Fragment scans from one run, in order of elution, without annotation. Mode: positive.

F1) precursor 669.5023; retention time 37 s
286.9993 (4%) 478.0000 (7%) 519.9985 (7%) 540.0087 (11%) 602.0222 (30%) 622.0290 (100%) 623.0380 (10%)

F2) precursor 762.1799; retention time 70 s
129.0537 (7%) 133.0445 (6%) 181.0513 (6%) 219.0211 (8%) 245.0350 (6%) 303.0553 (17%) 317.0864 (11%) 324.0232 (6%) 331.0990 (9%) 395.0399 (6%) 463.1414 (100%) 464.1461 (13%) 677.9713 (9%) 721.9633 (11%)

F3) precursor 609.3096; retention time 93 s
294.9299 (3%) 303.0504 (100%) 304.0524 (21%) 476.0961 (7%) 609.3086 (79%)

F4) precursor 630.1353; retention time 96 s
158.9958 (11%) 201.0085 (12%) 203.0238 (11%) 219.0179 (18%) 303.0500 (100%) 304.0561 (21%) 324.0240 (12%) 325.0280 (11%) 331.1008 (77%) 377.0202 (37%) 395.0306 (21%) 419.0309 (13%) 485.0360 (15%) 503.0481 (13%)

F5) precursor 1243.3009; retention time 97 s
303.0495 (16%) 304.0532 (2%) 331.1021 (2%) 629.0483 (6%) 630.1379 (3%) 633.1431 (100%) 634.1458 (29%) 635.1541 (8%) 649.1119 (3%) 951.1636 (2%)

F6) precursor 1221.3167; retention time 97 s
129.0558 (2%) 303.0500 (100%) 304.0536 (14%) 305.0558 (2%) 465.1028 (15%) 466.1057 (3%)

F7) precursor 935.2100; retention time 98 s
85.0302 (6%) 129.0533 (10%) 185.0138 (5%) 219.0146 (6%) 303.0492 (100%) 304.0542 (28%) 347.0660 (8%) 419.0286 (7%) 476.0811 (6%) 630.1389 (21%) 631.1076 (17%) 632.1068 (10%) 649.1093 (47%) 650.1012 (9%)

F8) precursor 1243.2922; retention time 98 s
303.0503 (17%) 331.0985 (4%) 465.1027 (2%) 629.0511 (4%) 633.1431 (100%) 634.1483 (31%) 635.1520 (6%) 649.1116 (3%)

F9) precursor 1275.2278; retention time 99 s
303.0464 (8%) 517.0300 (7%) 518.0235 (9%) 519.0234 (75%) 520.0302 (17%) 521.0267 (8%) 633.1420 (17%) 634.1459 (7%) 656.0116 (7%) 658.0034 (100%) 659.0085 (46%) 660.0059 (7%) 665.0787 (26%) 666.0872 (10%)

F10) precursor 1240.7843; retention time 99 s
303.0504 (18%) 304.0528 (5%) 331.0968 (5%) 465.1051 (3%) 476.0783 (2%) 629.0587 (3%) 633.1439 (100%) 634.1474 (25%) 635.1462 (4%) 649.1035 (4%) 951.1403 (3%)

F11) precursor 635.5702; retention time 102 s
201.0004 (10%) 219.0189 (11%) 303.0475 (29%) 324.0186 (15%) 325.0253 (35%) 331.0958 (57%) 332.1009 (21%) 340.9942 (9%) 377.0142 (24%) 395.0196 (10%) 485.0386 (8%) 622.0290 (57%) 623.0300 (8%) 633.1350 (100%)

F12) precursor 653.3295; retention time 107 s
81.0370 (4%) 430.0944 (4%) 602.0256 (8%) 622.0418 (10%) 653.3341 (100%)

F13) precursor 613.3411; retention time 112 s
133.0845 (5%) 277.0896 (4%) 303.0012 (4%) 303.0493 (47%) 304.0504 (5%) 334.1520 (5%) 337.2113 (4%) 377.0157 (4%) 613.3442 (100%)

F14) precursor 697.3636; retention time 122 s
207.0500 (3%) 288.0708 (3%) 340.2288 (3%) 477.9875 (3%) 622.0259 (5%) 697.3608 (100%)

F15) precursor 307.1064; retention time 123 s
115.0565 (3%) 130.9346 (3%) 146.0610 (3%) 146.9754 (3%) 160.0940 (3%) 167.0649 (4%) 181.0645 (5%) 227.8792 (3%) 233.0838 (3%) 233.1084 (3%) 247.0834 (4%) 261.1031 (100%) 262.1060 (19%) 307.1060 (19%)

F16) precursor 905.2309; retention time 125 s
97.0286 (13%) 163.0405 (21%) 231.0653 (8%) 277.0733 (9%) 285.1343 (5%) 303.0521 (100%) 304.0564 (9%) 465.1103 (6%) 503.0307 (5%) 622.0309 (8%) 644.0146 (5%) 731.0732 (5%)

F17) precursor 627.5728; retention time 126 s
219.0232 (9%) 237.0287 (13%) 287.0513 (22%) 325.0025 (9%) 361.0226 (29%) 362.0283 (11%) 379.0382 (19%) 477.9939 (9%) 487.0568 (11%) 542.0189 (10%) 622.0289 (100%) 623.0331 (26%) 624.0379 (75%) 625.0328 (28%)

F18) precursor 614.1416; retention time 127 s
129.0565 (10%) 185.0160 (8%) 201.0052 (15%) 219.0200 (22%) 287.0549 (74%) 288.0600 (16%) 303.0450 (13%) 309.0396 (31%) 325.0014 (9%) 331.1008 (100%) 361.0296 (39%) 379.0366 (19%) 471.0872 (11%) 487.0582 (10%)

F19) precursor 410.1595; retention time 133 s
139.0050 (6%) 150.0569 (6%) 254.0812 (9%) 255.0759 (6%) 256.0888 (6%) 272.0956 (10%) 273.1020 (9%) 285.0677 (7%) 285.1022 (30%) 339.2186 (14%) 374.1436 (12%) 392.1479 (46%) 393.1484 (7%) 410.1618 (100%)

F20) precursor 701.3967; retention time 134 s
274.8793 (5%) 602.0222 (6%) 622.0416 (7%) 623.0404 (5%) 644.0189 (13%) 701.3925 (100%)

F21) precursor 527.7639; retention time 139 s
97.0274 (3%) 112.0755 (14%) 115.0396 (6%) 127.0383 (10%) 145.0510 (10%) 146.0526 (3%) 163.0560 (3%) 178.1200 (3%) 253.0902 (4%) 255.2071 (8%) 414.3361 (100%) 415.3401 (30%) 416.3553 (8%) 433.3431 (3%)

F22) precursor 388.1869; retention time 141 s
105.0691 (7%) 133.0648 (59%) 134.0680 (10%) 149.0233 (6%) 151.0419 (7%) 163.0758 (11%) 191.0425 (7%) 191.0707 (100%) 192.0743 (15%) 233.0761 (7%) 233.0941 (6%) 353.1532 (16%) 371.1636 (9%) 388.1870 (49%)

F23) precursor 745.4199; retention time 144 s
366.1596 (4%) 377.1645 (5%) 601.9997 (4%) 622.0272 (5%) 705.9810 (11%) 745.4193 (100%)

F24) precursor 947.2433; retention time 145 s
167.0370 (18%) 207.0653 (67%) 208.0679 (12%) 275.0886 (13%) 303.0504 (100%) 304.0494 (17%) 479.1063 (24%) 507.0928 (52%) 525.1035 (11%) 603.1132 (28%) 604.1126 (14%) 621.1235 (37%) 639.1362 (41%) 640.1323 (16%)

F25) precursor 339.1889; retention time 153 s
136.0750 (54%) 137.0816 (4%) 164.0708 (100%) 165.0741 (12%) 182.0762 (10%) 196.0943 (4%) 213.0215 (3%) 237.0513 (3%) 332.2166 (4%)

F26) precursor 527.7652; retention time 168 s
112.1098 (15%) 115.0402 (11%) 133.1020 (13%) 142.1219 (28%) 145.0513 (21%) 147.1137 (21%) 149.1331 (13%) 161.1333 (69%) 255.2110 (37%) 414.3364 (40%) 457.2084 (29%) 457.7095 (15%) 479.1347 (16%) 527.7643 (100%)

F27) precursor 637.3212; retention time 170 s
255.2132 (4%) 329.1514 (5%) 343.1658 (45%) 344.1729 (100%) 345.1778 (26%) 346.1763 (6%) 468.2484 (5%) 469.2577 (16%) 470.2625 (4%) 494.2203 (3%) 512.2374 (16%) 513.2469 (5%) 602.0176 (13%) 637.3248 (27%)

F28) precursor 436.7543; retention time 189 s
97.0285 (2%) 145.0493 (3%) 147.1165 (2%) 161.1324 (10%) 255.2105 (12%) 256.2120 (3%) 273.2209 (11%) 398.3412 (8%) 416.3510 (100%) 417.3549 (28%) 418.3562 (5%)

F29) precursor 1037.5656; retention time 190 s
145.0487 (2%) 163.0594 (2%) 255.2100 (2%) 273.2208 (2%) 398.3408 (2%) 416.3513 (7%) 417.3540 (3%) 578.4043 (3%) 1034.5536 (100%) 1035.5562 (92%) 1037.5621 (11%)

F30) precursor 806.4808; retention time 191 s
114.0912 (2%) 145.0508 (3%) 161.1281 (4%) 163.0580 (3%) 255.2092 (10%) 273.2119 (2%) 398.3510 (3%) 416.3501 (8%) 417.3574 (3%) 435.2823 (3%) 578.4038 (100%) 579.3424 (2%) 579.4091 (44%) 580.4026 (5%)

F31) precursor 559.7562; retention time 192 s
161.1313 (26%) 219.0176 (27%) 237.0293 (45%) 255.2085 (33%) 345.0481 (28%) 363.0549 (32%) 381.0735 (30%) 389.7054 (25%) 416.3509 (100%) 417.3572 (30%) 457.2051 (33%) 470.7372 (35%) 536.7595 (36%) 537.2546 (24%)

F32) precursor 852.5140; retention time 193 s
207.0711 (1%) 300.1158 (1%) 339.1053 (1%) 416.3604 (3%) 473.8904 (1%) 578.4030 (6%) 849.3033 (1%) 852.5076 (100%)

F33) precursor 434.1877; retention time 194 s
97.0268 (8%) 114.0936 (7%) 147.1147 (5%) 161.1321 (14%) 173.1349 (4%) 181.0513 (5%) 189.0394 (4%) 255.2093 (19%) 273.2155 (8%) 274.2229 (5%) 398.3410 (8%) 416.3515 (100%) 417.3561 (19%) 432.3474 (4%)

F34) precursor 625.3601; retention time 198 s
331.9542 (2%) 344.1719 (3%) 393.9708 (3%) 413.9759 (2%) 455.9866 (3%) 468.2486 (7%) 475.9939 (3%) 477.9902 (5%) 540.0059 (14%) 541.0085 (4%) 558.0157 (5%) 593.3323 (4%) 622.0281 (100%) 623.0314 (32%)

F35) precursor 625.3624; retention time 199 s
344.1733 (3%) 393.9703 (3%) 413.9770 (2%) 455.9873 (3%) 468.2497 (6%) 469.2526 (2%) 475.9945 (3%) 477.9889 (5%) 540.0062 (13%) 541.0083 (4%) 558.0170 (4%) 593.3317 (4%) 622.0286 (100%) 623.0320 (31%)

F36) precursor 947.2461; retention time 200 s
97.0271 (8%) 207.0652 (37%) 208.0668 (8%) 301.0371 (45%) 303.0879 (12%) 353.0260 (8%) 479.0984 (18%) 480.1003 (8%) 485.0769 (19%) 603.1079 (11%) 621.1250 (26%) 639.1338 (100%) 640.1331 (40%) 641.1451 (10%)

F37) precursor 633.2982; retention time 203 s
345.1785 (17%) 383.1287 (47%) 384.1247 (25%) 401.1360 (100%) 435.2610 (9%) 470.2638 (23%) 508.2138 (95%) 509.2134 (36%) 510.2106 (9%) 576.3854 (18%) 595.3558 (21%) 596.3540 (10%) 622.0328 (21%) 633.2921 (40%)

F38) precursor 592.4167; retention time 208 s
255.2074 (5%) 299.1375 (9%) 299.1798 (7%) 300.1789 (6%) 343.1617 (7%) 344.1695 (10%) 345.1805 (63%) 466.2301 (12%) 467.2343 (5%) 468.2484 (4%) 470.1820 (5%) 470.2664 (100%) 471.2657 (8%) 592.4212 (24%)

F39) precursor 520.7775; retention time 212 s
107.0484 (66%) 130.0621 (13%) 145.0982 (10%) 161.1286 (11%) 188.0700 (27%) 236.1050 (74%) 273.1626 (10%) 294.1104 (100%) 295.1117 (15%) 342.1508 (10%) 398.2425 (35%) 400.1512 (71%) 416.3557 (22%) 520.7722 (21%)

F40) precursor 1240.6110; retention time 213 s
145.0470 (6%) 207.0623 (26%) 369.1147 (14%) 398.3359 (5%) 416.3518 (15%) 417.3502 (5%) 441.0682 (6%) 641.3326 (10%) 702.0516 (5%) 714.2980 (5%) 784.4576 (9%) 1190.4231 (6%) 1216.8766 (5%) 1240.6029 (100%)

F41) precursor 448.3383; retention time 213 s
128.0702 (15%) 161.1312 (6%) 255.2104 (5%) 269.1906 (2%) 271.2042 (3%) 273.2196 (4%) 287.2002 (11%) 305.2100 (2%) 428.3159 (9%) 429.3139 (5%) 430.3311 (100%) 431.3362 (29%) 432.3368 (4%) 448.3411 (39%)

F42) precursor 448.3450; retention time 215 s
128.0719 (9%) 161.1283 (4%) 173.1339 (4%) 250.1127 (6%) 275.2068 (3%) 287.2033 (7%) 310.1296 (8%) 325.1538 (100%) 326.1576 (11%) 428.3132 (6%) 430.3320 (72%) 431.3331 (19%) 432.3370 (4%) 448.3408 (38%)

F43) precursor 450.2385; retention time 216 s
126.0907 (3%) 128.0716 (5%) 145.1013 (3%) 250.1067 (5%) 251.1201 (4%) 265.1331 (3%) 293.1267 (3%) 310.1264 (5%) 325.1538 (100%) 326.1566 (21%) 430.3275 (25%) 431.3344 (11%) 448.3436 (8%) 450.2387 (4%)

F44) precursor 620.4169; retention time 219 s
289.9440 (6%) 331.9534 (13%) 351.9590 (7%) 353.9560 (5%) 393.9709 (20%) 413.9770 (14%) 415.9725 (11%) 455.9881 (17%) 457.9821 (5%) 475.9937 (20%) 477.9895 (34%) 540.0064 (100%) 541.0063 (9%) 558.0161 (35%)

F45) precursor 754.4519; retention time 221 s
86.0977 (6%) 109.0661 (6%) 177.0536 (26%) 178.0545 (8%) 215.1309 (5%) 255.2090 (18%) 273.2189 (8%) 339.1017 (11%) 385.2689 (6%) 540.0042 (7%) 611.3322 (7%) 626.0530 (6%) 737.4750 (6%) 754.4516 (100%)

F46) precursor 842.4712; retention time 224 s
154.0847 (3%) 199.1125 (4%) 270.2557 (3%) 331.1119 (4%) 529.1761 (4%) 840.4425 (4%) 842.4674 (100%)

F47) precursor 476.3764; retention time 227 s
112.0742 (34%) 113.0778 (8%) 171.1173 (6%) 188.1516 (7%) 229.0815 (6%) 256.2270 (8%) 281.2294 (9%) 299.2308 (10%) 329.1507 (7%) 458.3036 (6%) 458.3649 (100%) 459.3257 (7%) 459.3664 (27%) 474.3660 (6%)

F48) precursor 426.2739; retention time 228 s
122.0976 (11%) 150.0913 (5%) 177.0551 (6%) 202.1073 (6%) 259.0482 (4%) 272.1519 (7%) 300.1899 (9%) 301.1903 (100%) 302.1935 (21%) 303.1997 (8%) 408.2570 (4%) 408.2882 (7%) 410.3059 (8%) 426.2737 (32%)

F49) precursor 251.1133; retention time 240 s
107.0356 (5%) 134.0444 (42%) 135.0480 (3%) 150.0020 (3%) 152.0551 (3%) 158.0631 (2%) 165.0223 (19%) 167.0197 (6%) 182.0494 (100%) 183.0521 (6%) 184.0455 (6%) 194.0463 (13%) 195.0410 (2%)

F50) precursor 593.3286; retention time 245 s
255.2072 (14%) 278.1949 (10%) 299.1368 (32%) 301.1543 (12%) 343.1581 (13%) 344.1749 (14%) 345.1653 (9%) 448.2210 (9%) 466.2300 (100%) 467.2348 (33%) 468.2486 (17%) 469.2464 (12%) 470.2645 (8%) 591.3163 (16%)

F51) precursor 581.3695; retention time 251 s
257.1622 (7%) 265.0821 (8%) 291.0689 (9%) 299.1800 (24%) 300.1841 (52%) 301.1898 (13%) 422.2437 (36%) 423.2493 (36%) 424.2566 (100%) 425.2608 (29%) 549.3471 (64%) 550.3524 (32%) 578.4045 (14%) 579.4071 (12%)

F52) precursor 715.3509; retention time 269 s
191.0655 (5%) 353.1468 (5%) 355.1231 (8%) 417.0945 (6%) 453.1799 (5%) 485.2311 (5%) 553.3003 (11%) 554.3017 (5%) 622.0323 (8%) 713.3636 (5%) 715.3431 (100%)

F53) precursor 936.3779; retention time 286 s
121.0637 (10%) 375.0861 (12%) 471.1339 (34%) 512.1663 (13%) 538.1490 (18%) 634.2170 (35%) 635.1918 (15%) 675.2330 (12%) 771.2896 (59%) 772.2953 (21%) 773.3148 (13%) 799.2874 (100%) 800.2922 (41%) 801.2870 (19%)

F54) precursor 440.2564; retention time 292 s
133.0999 (9%) 136.0766 (9%) 180.1005 (6%) 185.1358 (6%) 262.0238 (6%) 269.1633 (7%) 286.1662 (10%) 287.1742 (34%) 315.1685 (100%) 316.1737 (20%) 319.1819 (6%) 321.2150 (9%) 339.2234 (7%) 340.0874 (6%)

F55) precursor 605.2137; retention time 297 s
161.1359 (2%) 235.1236 (2%) 255.2165 (4%) 289.1568 (2%) 315.0510 (12%) 316.0526 (4%) 339.2215 (3%) 406.0956 (12%) 464.0991 (2%) 478.1132 (3%) 479.1231 (10%) 480.1299 (100%) 481.1298 (27%) 482.1297 (5%)

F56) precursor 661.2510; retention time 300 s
195.0970 (4%) 529.2124 (3%) 531.2271 (4%) 559.2144 (20%) 560.2217 (11%) 561.2112 (6%) 587.2021 (9%) 618.2236 (4%) 619.1811 (10%) 619.2397 (100%) 620.2419 (45%) 621.2456 (30%) 622.2396 (7%) 661.2487 (26%)

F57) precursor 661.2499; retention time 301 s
147.1131 (6%) 223.0981 (5%) 531.2230 (10%) 559.2184 (28%) 560.2175 (12%) 587.2125 (14%) 588.2284 (7%) 591.2457 (6%) 602.0262 (9%) 619.2407 (100%) 620.2411 (82%) 621.2358 (61%) 622.2463 (9%) 661.2483 (28%)

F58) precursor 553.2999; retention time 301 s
167.0726 (6%) 194.0762 (7%) 197.0786 (5%) 215.0271 (5%) 259.0735 (12%) 301.1029 (5%) 331.0855 (5%) 364.1205 (5%) 483.2244 (9%) 484.2265 (5%) 537.2701 (5%) 551.2766 (5%) 551.3911 (6%) 553.3023 (100%)

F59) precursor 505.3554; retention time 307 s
119.0839 (6%) 161.1309 (5%) 204.1035 (5%) 241.1694 (12%) 255.1849 (94%) 256.1950 (100%) 257.1970 (34%) 362.1514 (6%) 363.2376 (5%) 380.2658 (20%) 381.2746 (24%) 382.2882 (11%) 460.2023 (6%) 505.3561 (15%)

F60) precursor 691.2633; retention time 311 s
107.0862 (3%) 540.0049 (8%) 573.2315 (7%) 574.2451 (4%) 582.0156 (4%) 601.2189 (7%) 602.2324 (3%) 617.2292 (4%) 632.2476 (11%) 633.2448 (5%) 660.2444 (5%) 661.2449 (3%) 676.2440 (10%) 691.2623 (100%)

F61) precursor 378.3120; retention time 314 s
95.0603 (12%) 119.0631 (8%) 146.9957 (5%) 234.9958 (4%) 252.2771 (7%) 303.2805 (5%) 305.2952 (100%) 306.3022 (15%) 307.3056 (4%) 313.2086 (6%) 332.3078 (35%) 333.3045 (15%) 334.3239 (14%) 378.3079 (30%)

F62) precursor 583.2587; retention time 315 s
195.0925 (6%) 253.1399 (8%) 271.1367 (6%) 279.1134 (9%) 284.1240 (6%) 297.0586 (8%) 297.1218 (100%) 298.1251 (29%) 299.1283 (16%) 336.1742 (6%) 475.9939 (11%) 558.0097 (41%) 581.3371 (6%) 583.2615 (55%)

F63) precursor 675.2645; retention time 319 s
315.0876 (6%) 431.1738 (9%) 526.2151 (6%) 573.2340 (28%) 574.2474 (8%) 575.2347 (15%) 603.2319 (8%) 632.2417 (7%) 633.2090 (9%) 633.2578 (100%) 634.2549 (50%) 635.2567 (26%) 636.2526 (7%) 675.2677 (44%)

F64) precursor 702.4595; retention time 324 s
121.1007 (3%) 182.0777 (3%) 184.0732 (11%) 263.1226 (7%) 280.2330 (4%) 280.2614 (23%) 281.2654 (4%) 298.2737 (18%) 299.2751 (5%) 316.2008 (5%) 316.2847 (100%) 317.2869 (27%) 318.2878 (4%) 409.1602 (4%)

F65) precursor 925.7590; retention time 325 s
129.1047 (10%) 147.1171 (7%) 181.0977 (12%) 187.1076 (100%) 188.1153 (8%) 209.0925 (11%) 443.2363 (6%) 481.2805 (8%) 499.2790 (9%) 514.2463 (6%) 537.2259 (7%) 622.0285 (7%) 922.0125 (11%) 923.0079 (9%)

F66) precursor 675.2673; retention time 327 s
555.1893 (5%) 556.1942 (2%) 617.2283 (2%) 643.2438 (5%) 644.2503 (6%) 645.2481 (5%) 646.2518 (2%) 657.2549 (3%) 658.2572 (2%) 660.2440 (17%) 661.2400 (8%) 662.2469 (4%) 673.3420 (2%) 675.2659 (100%)

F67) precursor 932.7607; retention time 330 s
129.0999 (11%) 187.1078 (100%) 188.1131 (13%) 189.1133 (5%) 209.0918 (7%) 228.1334 (4%) 295.1143 (5%) 298.1473 (4%) 316.1487 (10%) 499.2849 (8%) 525.2015 (5%) 635.3121 (4%) 675.2588 (4%) 720.3760 (4%)

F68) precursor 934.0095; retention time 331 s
86.0990 (4%) 129.1017 (13%) 155.0716 (4%) 181.0970 (4%) 182.0955 (2%) 187.1076 (100%) 188.1108 (9%) 209.0916 (12%) 298.1363 (8%) 316.1479 (9%) 428.2407 (3%) 499.2854 (7%) 612.3703 (2%) 720.3467 (3%)

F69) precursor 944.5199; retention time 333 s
84.0811 (6%) 86.0990 (6%) 187.1030 (12%) 199.1064 (8%) 201.1238 (100%) 202.1263 (16%) 209.0164 (6%) 209.0977 (7%) 396.7864 (6%) 550.2403 (6%) 584.2736 (6%) 616.9770 (6%) 646.0161 (6%) 647.3726 (6%)

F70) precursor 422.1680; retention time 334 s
98.9735 (3%) 123.0406 (3%) 149.1290 (6%) 181.0770 (3%) 206.0847 (6%) 207.0944 (5%) 235.0819 (4%) 263.0810 (100%) 264.0848 (19%) 281.0919 (21%) 291.0693 (6%) 309.0876 (12%) 310.0894 (7%) 331.2145 (5%)

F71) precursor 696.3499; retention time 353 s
156.0362 (7%) 228.0594 (10%) 243.2100 (7%) 261.2199 (22%) 277.1383 (20%) 293.0553 (9%) 321.0475 (5%) 335.2591 (13%) 353.2671 (8%) 358.1646 (100%) 358.6653 (25%) 359.1693 (9%) 537.3036 (40%) 696.3495 (6%)

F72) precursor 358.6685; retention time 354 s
98.9762 (28%) 131.0012 (100%) 149.0120 (95%) 158.9961 (51%) 167.0214 (25%) 170.9979 (33%) 177.0065 (35%) 191.0219 (37%) 203.0215 (47%) 219.0197 (26%) 293.0565 (48%) 311.0660 (24%) 317.1766 (57%) 335.1866 (48%)

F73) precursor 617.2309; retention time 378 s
182.9973 (6%) 264.9673 (24%) 282.9797 (34%) 283.0184 (35%) 283.9836 (6%) 300.9890 (28%) 317.1779 (21%) 335.1885 (9%) 337.2748 (16%) 357.0196 (7%) 375.0240 (6%) 391.2206 (6%) 540.0013 (6%) 617.2304 (100%)

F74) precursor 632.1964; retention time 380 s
187.9815 (8%) 198.9707 (14%) 199.9747 (9%) 270.9558 (8%) 298.9515 (13%) 330.1242 (10%) 332.1436 (20%) 333.1511 (100%) 334.1530 (19%) 335.2625 (19%) 363.2522 (13%) 371.9787 (30%) 372.9862 (13%) 374.9948 (10%)

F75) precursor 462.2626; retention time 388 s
95.0844 (7%) 120.9640 (5%) 149.1330 (7%) 165.0913 (54%) 166.0945 (9%) 176.9913 (8%) 195.0025 (23%) 299.2586 (62%) 300.2587 (22%) 339.2617 (7%) 401.2022 (8%) 419.2174 (100%) 420.2224 (26%) 435.1799 (6%)

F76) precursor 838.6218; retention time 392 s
145.1031 (3%) 161.1341 (6%) 179.1141 (2%) 185.1287 (2%) 215.1752 (3%) 255.2050 (15%) 256.2185 (5%) 262.2233 (3%) 307.2258 (3%) 338.2723 (2%) 398.3334 (2%) 696.4395 (3%) 820.6157 (4%) 838.6202 (100%)

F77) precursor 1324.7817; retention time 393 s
145.0463 (9%) 155.0713 (11%) 205.1081 (7%) 255.2103 (14%) 261.2165 (13%) 337.2704 (8%) 398.3485 (18%) 405.2594 (16%) 416.3501 (48%) 417.3637 (10%) 423.2755 (11%) 731.3471 (8%) 839.6293 (7%) 1324.7754 (100%)

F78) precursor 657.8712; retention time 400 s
109.1030 (6%) 115.0382 (5%) 147.1152 (6%) 239.2360 (51%) 240.2435 (10%) 266.1315 (6%) 313.2230 (6%) 313.2723 (100%) 314.2737 (23%) 331.2826 (7%) 347.1676 (7%) 414.3326 (11%) 622.0182 (6%) 657.8621 (16%)

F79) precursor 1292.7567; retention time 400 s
155.0717 (20%) 199.1016 (8%) 253.1932 (27%) 261.2168 (8%) 271.2095 (7%) 387.2552 (7%) 396.3235 (50%) 397.3321 (19%) 414.3354 (26%) 415.3349 (7%) 423.2699 (9%) 836.6053 (14%) 837.5948 (6%) 1292.7457 (100%)

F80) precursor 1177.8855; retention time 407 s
339.2654 (6%) 357.2765 (100%) 358.2801 (24%) 359.2834 (3%) 375.2874 (15%) 376.2904 (4%) 785.5884 (8%) 786.5923 (4%)

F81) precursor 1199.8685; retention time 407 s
415.2793 (100%) 416.2827 (25%) 417.2857 (4%) 433.2910 (5%) 807.5698 (11%) 808.5731 (5%)

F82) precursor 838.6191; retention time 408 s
114.0910 (3%) 145.0997 (2%) 147.1154 (2%) 159.1150 (2%) 161.1296 (3%) 255.2088 (15%) 256.2149 (3%) 261.2201 (2%) 428.1981 (3%) 429.2035 (1%) 537.3037 (2%) 820.5978 (5%) 821.6077 (2%) 838.6130 (100%)

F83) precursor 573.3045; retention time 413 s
98.9835 (4%) 109.0266 (3%) 155.0091 (14%) 173.0196 (3%) 239.2374 (4%) 261.0316 (4%) 313.2712 (100%) 314.2749 (22%) 315.2752 (2%) 335.0761 (2%)

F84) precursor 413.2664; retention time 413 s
107.0871 (10%) 119.0869 (16%) 121.0985 (8%) 159.1150 (13%) 161.1345 (14%) 173.1307 (9%) 199.1452 (8%) 202.1078 (7%) 229.1593 (9%) 245.1525 (8%) 247.1652 (10%) 337.2459 (13%) 355.2567 (14%) 413.2619 (100%)

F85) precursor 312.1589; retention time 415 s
103.0546 (4%) 112.0722 (5%) 115.0505 (4%) 131.0470 (16%) 138.0881 (8%) 141.0679 (91%) 142.0728 (10%) 161.0564 (7%) 169.0634 (100%) 170.0638 (15%) 197.0579 (32%) 199.0728 (30%) 227.0681 (32%) 228.0715 (6%)

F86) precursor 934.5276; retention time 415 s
313.1867 (16%) 343.1403 (21%) 359.2245 (16%) 371.1341 (100%) 372.1426 (21%) 456.2184 (19%) 457.2226 (16%) 484.2218 (86%) 485.2264 (21%) 542.3211 (15%) 597.2961 (53%) 598.3062 (21%) 737.3571 (20%) 826.4093 (18%)

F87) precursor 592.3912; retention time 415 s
113.0697 (4%) 149.1298 (4%) 157.0940 (15%) 158.0809 (5%) 181.1084 (5%) 182.0917 (13%) 197.0795 (4%) 199.1177 (22%) 217.1282 (100%) 218.1339 (9%) 261.0988 (6%) 288.1136 (9%) 320.1364 (9%) 592.3827 (50%)

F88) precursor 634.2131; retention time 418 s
198.9655 (11%) 298.9477 (12%) 312.9624 (12%) 334.1542 (29%) 335.1645 (100%) 336.1694 (35%) 337.2680 (35%) 365.2677 (11%) 366.2632 (11%) 371.9745 (30%) 372.9893 (24%) 373.9901 (15%) 374.9869 (20%) 409.2079 (21%)

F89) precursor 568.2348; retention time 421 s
86.0959 (6%) 148.9982 (4%) 153.1289 (4%) 158.9732 (4%) 184.0716 (18%) 243.9483 (5%) 255.0441 (4%) 330.1206 (5%) 331.1539 (9%) 332.1438 (6%) 333.1478 (100%) 334.1501 (15%) 335.2584 (6%)

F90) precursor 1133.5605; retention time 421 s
157.0799 (5%) 422.3221 (5%) 537.2938 (12%) 619.1428 (6%) 619.2401 (100%) 620.2391 (22%) 621.2370 (5%) 622.0122 (5%) 1133.5529 (13%)

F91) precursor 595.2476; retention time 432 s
201.0061 (10%) 242.9828 (6%) 264.9665 (29%) 282.9764 (44%) 295.1916 (6%) 300.9873 (43%) 301.9951 (6%) 313.2004 (14%) 331.2134 (15%) 357.0138 (9%) 369.2289 (7%) 375.0226 (9%) 577.2308 (9%) 595.2418 (100%)

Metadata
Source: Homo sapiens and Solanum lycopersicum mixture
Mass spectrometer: maXis
Preparation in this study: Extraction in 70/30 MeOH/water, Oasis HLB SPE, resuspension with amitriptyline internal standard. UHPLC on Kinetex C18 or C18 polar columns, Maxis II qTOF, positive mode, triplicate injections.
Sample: extract: 70/30 methanol/water, SPE Oasis HLB; material: mixture of human serum (NIST SRM 1950), human fecal extracts and tomato seedling extract; serum percent: 0
Study: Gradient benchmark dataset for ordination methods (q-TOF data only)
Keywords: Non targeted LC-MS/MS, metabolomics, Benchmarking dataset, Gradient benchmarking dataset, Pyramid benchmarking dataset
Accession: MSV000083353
